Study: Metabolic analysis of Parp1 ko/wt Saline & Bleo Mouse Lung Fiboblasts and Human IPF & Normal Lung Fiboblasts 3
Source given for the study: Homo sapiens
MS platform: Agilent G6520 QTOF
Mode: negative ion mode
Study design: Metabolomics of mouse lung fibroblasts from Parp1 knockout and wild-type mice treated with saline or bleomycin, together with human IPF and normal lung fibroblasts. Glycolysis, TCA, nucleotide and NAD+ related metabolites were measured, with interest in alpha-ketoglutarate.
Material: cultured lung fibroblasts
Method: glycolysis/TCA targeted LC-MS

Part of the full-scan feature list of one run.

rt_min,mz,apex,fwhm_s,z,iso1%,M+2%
28.01,265.149,8.6e2,32,-,-,-
28.01,999.012,8.3e2,15,-,-,-
28.01,255.819,7.6e2,7,-,-,-
28.01,693.968,7.5e2,31,-,-,-
28.01,262.063,7.2e2,20,-,-,-
28.01,387.022,6.7e2,9,-,-,-
28.01,305.249,6.4e2,5,-,-,-
28.01,469.943,6.3e2,19,-,-,-
28.03,248.043,1.2e3,105,-,-,-
28.03,234.921,9.2e2,9,-,-,-
28.05,257.817,6.9e2,19,-,-,-
28.06,766.534,7.9e2,81,-,-,-
28.06,309.173,7.2e2,32,-,-,-
28.06,345.087,7.2e2,43,-,-,-
28.06,233.926,7.1e2,10,-,-,-
28.06,250.977,5.9e2,15,-,-,-
28.08,380.990,7.1e2,25,-,-,-
28.08,176.984,6.2e2,9,-,-,-
28.10,177.040,7.4e2,46,-,-,-
28.10,195.032,7.3e2,18,-,-,-
28.10,142.020,6.2e2,27,-,-,-
28.13,279.230,6.7e2,15,-,-,-
28.13,332.915,6.1e2,25,-,-,-
28.15,194.907,1.5e3,13,-,-,-
28.15,116.071,5.9e2,6,-,-,-
28.15,257.240,5.8e2,12,-,-,-
28.16,339.026,6.6e2,6,-,-,-
28.16,292.888,6.2e2,25,-,-,-
28.18,982.399,7.9e2,14,-,-,-
28.20,258.920,1.8e3,76,-,-,-
28.20,174.955,1.4e3,51,-,-,-
28.20,253.218,9.7e2,7,-,-,-
28.20,364.885,6.8e2,32,-,-,-
28.25,261.059,1.9e3,9,-,-,-
28.25,299.001,9.5e2,17,-,-,-
28.26,312.908,1.2e3,36,-,-,-
28.26,223.020,9.5e2,29,-,-,-
28.26,435.083,7.2e2,45,-,-,-
28.26,176.989,6.1e2,20,-,-,-
28.26,116.072,6.1e2,20,-,-,-
28.28,325.016,8.3e2,7,-,-,-
28.28,347.007,7.4e2,13,-,-,-
28.30,265.146,1.1e3,54,-,-,-
28.31,257.238,5.7e2,21,-,-,-
28.33,305.015,1.0e3,8,-,-,-
28.33,336.896,7.1e2,155,-,-,-
28.33,292.892,5.8e2,20,-,-,-
28.35,209.935,7.9e2,30,-,-,-
28.35,130.088,7.6e2,16,-,-,-
28.36,121.032,9.9e2,16,-,-,-
28.36,225.079,5.7e2,16,-,-,-
28.38,174.986,9.0e2,38,-,-,-
28.38,325.018,8.9e2,24,-,-,-
28.40,233.922,6.9e2,32,-,-,-
28.40,1080.014,6.1e2,42,-,-,-
28.41,116.971,1.1e3,73,-,-,-
28.45,755.983,1.1e3,69,-,-,-
28.45,209.931,9.7e2,14,-,-,-
28.45,130.086,8.6e2,32,-,-,-
28.46,233.924,8.0e2,34,-,-,-
28.46,129.090,6.8e2,27,-,-,-
28.46,725.520,6.2e2,7,-,-,-
28.48,305.021,9.2e2,21,-,-,-
28.50,293.177,1.7e3,119,-,-,-
28.50,1080.014,5.9e2,27,-,-,-
28.51,709.938,6.4e2,38,-,-,-
28.53,280.981,6.1e2,17,-,-,-
28.53,257.924,5.8e2,6,-,-,-
28.58,994.022,6.3e2,34,-,-,-
28.61,285.102,1.7e3,10,-,-,-
28.61,305.247,5.8e2,31,-,-,-
28.63,199.169,8.6e2,40,-,-,-
28.63,257.818,5.7e2,16,-,-,-
28.65,176.043,1.7e3,17,-,-,-
28.65,1008.001,9.8e2,63,-,-,-
28.65,1006.981,6.2e2,82,-,-,-
28.66,121.036,9.0e2,11,-,-,-
28.68,174.954,1.0e3,23,-,-,-
28.68,234.921,7.9e2,23,-,-,-
28.68,487.292,5.8e2,8,-,-,-
28.70,136.891,7.3e2,47,-,-,-
28.71,208.069,1.1e3,9,-,-,-
28.71,312.908,9.4e2,29,-,-,-
28.71,299.002,9.1e2,16,-,-,-
28.71,345.089,7.1e2,32,-,-,-
28.71,255.820,6.2e2,18,-,-,-
28.73,177.041,7.7e2,12,-,-,-
28.73,435.087,7.1e2,14,-,-,-
28.73,183.007,5.8e2,26,-,-,-
28.75,209.933,8.1e2,22,-,-,-
28.78,174.989,1.0e3,9,-,-,-
28.78,978.970,9.4e2,8,-,-,-
28.78,357.929,6.9e2,26,-,-,-
28.78,897.016,6.6e2,60,-,-,-
28.80,856.972,8.8e2,9,-,-,-
28.80,325.014,8.3e2,12,-,-,-
28.80,223.022,6.9e2,13,-,-,-
28.83,271.084,6.9e2,51,-,-,-
28.83,280.979,6.5e2,13,-,-,-
28.85,271.158,8.4e2,35,-,-,-
28.85,940.998,6.8e2,24,-,-,-
28.88,279.231,7.8e2,54,-,-,-
28.90,312.171,9.0e2,43,-,-,-
28.91,339.032,7.2e2,20,-,-,-
28.91,129.091,6.2e2,42,-,-,-
28.91,380.988,5.9e2,24,-,-,-
28.91,470.251,5.8e2,11,-,-,-
28.93,265.148,8.8e2,17,-,-,-
28.93,192.956,7.4e2,43,-,-,-
28.93,209.067,6.9e2,13,-,-,-
28.95,288.907,1.0e3,8,-,-,-
28.95,271.154,8.0e2,16,-,-,-
28.95,796.018,7.2e2,31,-,-,-
28.95,345.010,5.9e2,30,-,-,-
28.96,325.018,9.2e2,23,-,-,-
28.96,968.991,5.9e2,8,-,-,-
28.98,223.017,7.1e2,12,-,-,-
28.98,250.981,6.2e2,44,-,-,-
28.98,257.233,6.2e2,8,-,-,-
28.98,450.097,5.9e2,16,-,-,-
29.00,174.985,7.2e2,8,-,-,-
29.01,1040.316,7.4e2,6,-,-,-
29.01,181.001,6.4e2,7,-,-,-
29.01,1010.022,5.9e2,85,-,-,-
29.01,112.984,5.8e2,147,-,-,-
29.03,1007.986,8.5e2,5,-,-,-
29.05,174.956,9.9e2,11,-,-,-
29.10,269.247,5.9e2,10,-,-,-
29.11,151.054,1.1e3,10,-,-,-
29.11,305.247,6.9e2,25,-,-,-
29.11,481.964,6.8e2,12,-,-,-
29.13,258.921,1.6e3,25,-,-,-
29.13,209.934,7.9e2,50,-,-,-
29.13,271.085,6.9e2,26,-,-,-
29.13,312.904,6.0e2,6,-,-,-
29.13,154.998,5.8e2,7,-,-,-
29.15,312.170,6.7e2,11,-,-,-
29.18,325.183,9.2e2,49,-,-,-
29.18,435.083,7.1e2,29,-,-,-
29.20,234.919,8.0e2,18,-,-,-
29.20,255.822,6.6e2,11,-,-,-
29.21,225.079,6.2e2,26,-,-,-
29.23,305.022,9.2e2,28,-,-,-
29.23,195.030,7.6e2,10,-,-,-
29.26,171.137,1.4e3,70,-,-,-
29.26,136.890,9.5e2,19,-,-,-
29.26,357.934,6.6e2,11,-,-,-
29.26,116.072,5.8e2,9,-,-,-
29.28,299.003,1.1e3,57,-,-,-
29.30,151.053,1.7e3,5,-,-,-
29.30,194.905,1.5e3,32,-,-,-
29.30,248.042,1.4e3,71,-,-,-
29.30,209.932,7.2e2,14,-,-,-
29.30,481.961,6.0e2,16,-,-,-
29.31,183.005,7.5e2,27,-,-,-
29.31,345.083,6.8e2,11,-,-,-
29.31,150.936,5.7e2,39,-,-,-
29.33,755.982,1.7e3,62,-,-,-
29.33,193.053,1.7e3,113,-,-,-
29.36,263.053,1.1e3,83,-,-,-
29.36,249.972,5.9e2,6,-,-,-
29.38,211.065,6.4e2,8,-,-,-
29.40,347.009,9.4e2,36,-,-,-
29.40,152.932,6.0e2,44,-,-,-
29.40,151.050,5.9e2,7,-,-,-
29.41,288.907,1.1e3,54,-,-,-
29.41,603.958,9.0e2,36,-,-,-
29.41,269.241,7.2e2,23,-,-,-
29.41,981.675,7.0e2,5,-,-,-
29.43,281.248,1.5e3,70,-,-,-
29.43,305.021,1.2e3,10,-,-,-
29.43,288.912,1.1e3,13,-,-,-
29.43,177.037,7.5e2,43,-,-,-
29.43,116.071,6.5e2,27,-,-,-
29.43,715.978,6.2e2,8,-,-,-
29.45,999.021,1.3e3,6,-,-,-
29.45,693.970,1.2e3,30,-,-,-
29.45,253.216,1.2e3,79,-,-,-
29.45,709.942,9.8e2,38,-,-,-
29.45,121.035,9.7e2,13,-,-,-
29.45,345.011,9.2e2,8,-,-,-
29.45,387.016,8.8e2,23,-,-,-
29.45,469.941,8.3e2,11,-,-,-
29.45,113.020,8.2e2,25,-,-,-
29.45,303.234,7.4e2,22,-,-,-
29.45,262.063,7.1e2,22,-,-,-
29.45,345.091,6.8e2,9,-,-,-
29.45,989.018,6.8e2,14,-,-,-
29.45,757.979,6.7e2,53,-,-,-
29.45,984.997,6.6e2,17,-,-,-
29.45,312.173,6.1e2,15,-,-,-
29.50,174.955,8.8e2,22,-,-,-
29.50,725.523,7.6e2,19,-,-,-
29.50,380.991,7.5e2,19,-,-,-
29.51,116.971,1.5e3,29,-,-,-
29.51,187.096,6.1e2,12,-,-,-
29.51,195.033,5.8e2,16,-,-,-
29.51,785.973,5.8e2,14,-,-,-
29.53,142.021,7.4e2,18,-,-,-
29.53,994.029,7.3e2,39,-,-,-
